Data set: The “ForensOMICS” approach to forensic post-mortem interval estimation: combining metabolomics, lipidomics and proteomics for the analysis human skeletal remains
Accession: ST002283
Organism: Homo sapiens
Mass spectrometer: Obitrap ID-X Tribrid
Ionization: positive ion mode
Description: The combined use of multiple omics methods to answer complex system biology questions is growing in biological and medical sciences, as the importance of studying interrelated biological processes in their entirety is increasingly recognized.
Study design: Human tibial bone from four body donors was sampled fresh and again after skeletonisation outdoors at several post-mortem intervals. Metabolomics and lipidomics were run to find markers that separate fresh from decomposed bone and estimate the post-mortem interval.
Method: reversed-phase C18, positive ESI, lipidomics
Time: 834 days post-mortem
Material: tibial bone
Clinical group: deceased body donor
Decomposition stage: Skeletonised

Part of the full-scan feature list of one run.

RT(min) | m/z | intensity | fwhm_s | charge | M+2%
12.08 | 1184.8464 | 3.2e5 | 3 | - | -
12.08 | 888.1120 | 3.2e5 | 3 | - | -
12.08 | 777.5788 | 2.8e5 | 3 | - | -
12.08 | 761.5468 | 2.7e5 | 6 | - | -
12.08 | 910.1240 | 2.7e5 | 7 | - | -
12.08 | 656.5317 | 2.6e5 | 9 | - | -
12.08 | 612.5054 | 2.5e5 | 3 | - | -
12.08 | 646.5005 | 2.5e5 | 4 | - | -
12.08 | 1009.7444 | 2.5e5 | 7 | - | -
12.08 | 642.4795 | 2.4e5 | 11 | - | -
12.08 | 686.5057 | 2.1e5 | 7 | - | -
12.08 | 568.4791 | 2.1e5 | 15 | - | -
12.08 | 578.7483 | 2.0e5 | 9 | - | -
12.08 | 717.5558 | 2.0e5 | 4 | - | -
12.08 | 1126.8313 | 2.0e5 | 9 | - | -
12.08 | 968.1670 | 2.0e5 | 38 | - | -
12.08 | 949.8023 | 1.9e5 | 7 | - | -
12.08 | 966.6933 | 1.9e5 | 4 | - | -
12.08 | 524.4164 | 1.9e5 | 12 | - | -
12.09 | 923.7880 | 4.7e5 | 4 | - | -
12.09 | 922.7861 | 4.5e5 | 6 | - | -
12.13 | 736.7551 | 2.6e5 | 5 | 1 | -
12.16 | 553.7253 | 4.1e5 | 2 | - | -
12.16 | 666.1321 | 2.3e5 | 22 | - | -
12.16 | 569.0699 | 2.2e5 | 2 | - | -
12.16 | 780.7814 | 2.0e5 | 5 | 1 | -
12.18 | 810.8434 | 3.5e5 | 6 | 1 | -
12.18 | 840.7135 | 3.1e5 | 7 | 1 | -
12.18 | 813.6943 | 2.4e5 | 7 | 1 | -
12.21 | 839.7100 | 4.5e5 | 8 | - | -
12.22 | 955.8397 | 2.4e5 | 12 | - | -
12.24 | 865.7257 | 5.1e5 | 7 | 1 | -
12.25 | 954.8371 | 5.3e5 | 9 | - | -
12.25 | 950.8180 | 4.4e5 | 8 | 1 | -
12.25 | 891.7415 | 2.3e5 | 7 | 1 | -
12.25 | 978.8480 | 2.3e5 | 11 | 1 | 93
12.25 | 787.6396 | 2.5e5 | 6 | - | -
12.25 | 637.1154 | 2.1e5 | 9 | - | -
12.30 | 929.7575 | 2.2e5 | 8 | 1 | -
12.31 | 590.5669 | 5.4e5 | 6 | 1 | -
12.31 | 620.4380 | 4.1e5 | 6 | 1 | -
12.31 | 593.0893 | 4.1e5 | 3 | - | -
12.31 | 903.7414 | 3.9e5 | 5 | 1 | -
12.31 | 524.7098 | 3.4e5 | 2 | - | -
12.31 | 607.7648 | 3.1e5 | 2 | - | -
12.31 | 668.9847 | 2.9e5 | 7 | - | -
12.31 | 912.8019 | 2.9e5 | 5 | - | -
12.31 | 776.6353 | 2.8e5 | 5 | 1 | -
12.31 | 666.4676 | 2.4e5 | 8 | - | -
12.31 | 506.3940 | 2.4e5 | 13 | - | -
12.31 | 576.5354 | 2.3e5 | 5 | - | -
12.31 | 881.1174 | 2.0e5 | 7 | - | -
12.31 | 484.3826 | 2.0e5 | 6 | - | -
12.31 | 651.7914 | 2.0e5 | 5 | - | -
12.31 | 441.2986 | 1.9e5 | 8 | - | -
12.31 | 583.7456 | 1.9e5 | 16 | - | -
12.31 | 990.1813 | 1.9e5 | 7 | - | -
12.31 | 586.4522 | 1.9e5 | 17 | - | -
12.31 | 680.8071 | 1.9e5 | 12 | - | -
12.31 | 687.4333 | 1.8e5 | 4 | - | -
12.34 | 835.6207 | 2.2e5 | 13 | - | -
12.34 | 598.4897 | 2.1e5 | 5 | - | -
12.34 | 792.5986 | 1.8e5 | 7 | - | -
12.34 | 940.8304 | 1.8e5 | 7 | 1 | -
12.37 | 839.7898 | 1.9e5 | 3 | - | -
12.38 | 519.7124 | 2.4e5 | 6 | - | -
12.40 | 869.7004 | 5.6e5 | 6 | 1 | 36
12.40 | 730.5849 | 4.7e5 | 3 | - | -
12.40 | 864.8009 | 4.4e5 | 6 | - | -
12.40 | 469.3620 | 4.2e5 | 6 | 2 | -
12.40 | 713.5584 | 2.9e5 | 3 | - | -
12.40 | 843.6851 | 2.8e5 | 6 | - | -
12.40 | 880.8179 | 1.9e5 | 4 | - | -
12.40 | 967.6637 | 1.9e5 | 19 | - | -
12.41 | 801.6961 | 3.9e5 | 6 | 1 | -
12.41 | 549.4887 | 2.3e5 | 4 | - | -
12.41 | 510.0342 | 2.2e5 | 12 | - | -
12.41 | 539.7194 | 2.0e5 | 11 | - | -
12.41 | 1038.7763 | 1.8e5 | 5 | - | -
12.44 | 890.8163 | 9.0e5 | 6 | - | -
12.44 | 815.0791 | 3.8e5 | 2 | - | -
12.44 | 965.7180 | 3.0e5 | 17 | - | -
12.44 | 575.5044 | 2.5e5 | 5 | - | -
12.44 | 804.6061 | 2.4e5 | 11 | - | -
12.44 | 946.1543 | 2.4e5 | 18 | 2 | -
12.44 | 919.8452 | 2.2e5 | 9 | - | -
12.44 | 843.5853 | 6.3e5 | 2 | 1 | -
12.44 | 909.6248 | 3.2e5 | 3 | 2 | -
12.44 | 887.6115 | 2.7e5 | 4 | 2 | -
12.44 | 915.8144 | 2.3e5 | 7 | - | -
12.44 | 1185.8495 | 2.1e5 | 7 | - | -
12.44 | 520.3336 | 2.0e5 | 25 | - | -
12.45 | 875.6887 | 5.0e5 | 6 | - | -
12.45 | 514.4230 | 2.2e5 | 12 | - | -
12.48 | 895.7153 | 9.2e5 | 8 | 1 | 30
12.48 | 874.6854 | 7.8e5 | 7 | - | -
12.48 | 942.8480 | 7.6e5 | 8 | 1 | 27
12.48 | 945.8585 | 4.2e5 | 6 | - | -
12.48 | 937.6972 | 2.3e5 | 6 | - | -
12.48 | 875.6610 | 2.0e5 | 3 | - | -
